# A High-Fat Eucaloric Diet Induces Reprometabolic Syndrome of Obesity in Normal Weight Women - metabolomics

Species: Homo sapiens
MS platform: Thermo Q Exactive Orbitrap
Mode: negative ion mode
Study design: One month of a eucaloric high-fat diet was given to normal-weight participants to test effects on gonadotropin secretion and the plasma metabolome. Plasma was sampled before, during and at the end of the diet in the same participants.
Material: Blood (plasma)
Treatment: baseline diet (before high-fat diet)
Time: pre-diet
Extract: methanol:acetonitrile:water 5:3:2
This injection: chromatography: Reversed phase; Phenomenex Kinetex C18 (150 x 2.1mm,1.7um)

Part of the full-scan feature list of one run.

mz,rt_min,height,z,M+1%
292.946,4.59,1.1e4,-,-
187.888,4.59,1.0e4,-,-
149.054,4.59,7.9e3,-,-
208.939,4.61,9.7e3,-,-
183.040,4.61,1.3e4,-,-
165.077,4.61,1.2e4,-,-
255.866,4.61,1.1e4,-,-
202.073,4.61,8.7e3,-,-
197.054,4.63,9.3e3,-,-
101.932,4.64,1.3e4,-,-
176.895,4.64,9.7e3,-,-
172.964,4.65,1.4e4,-,-
124.003,4.65,1.3e4,-,-
311.902,4.65,1.3e4,-,-
124.998,4.65,1.2e4,-,-
212.961,4.65,1.1e4,-,-
114.055,4.65,1.1e4,-,-
156.066,4.65,1.1e4,-,-
176.970,4.65,8.0e3,-,-
222.955,4.66,1.0e4,-,-
135.038,4.66,8.4e3,-,-
117.931,4.67,1.4e4,-,-
210.921,4.67,9.9e3,-,-
288.899,4.67,9.6e3,-,-
112.026,4.68,9.7e3,-,-
122.031,4.68,8.0e3,-,-
115.998,4.69,9.8e3,-,-
105.029,4.69,9.4e3,-,-
131.016,4.69,8.2e3,-,-
150.946,4.70,1.1e4,-,-
154.974,4.70,9.7e3,-,-
130.928,4.70,8.3e3,-,-
155.056,4.70,8.3e3,-,-
85.011,4.70,8.1e3,-,-
169.908,4.70,7.6e3,-,-
160.024,4.71,1.3e4,-,-
198.901,4.71,1.1e4,-,-
311.902,4.71,1.0e4,-,-
133.013,4.71,9.8e3,-,-
197.067,4.71,9.5e3,-,-
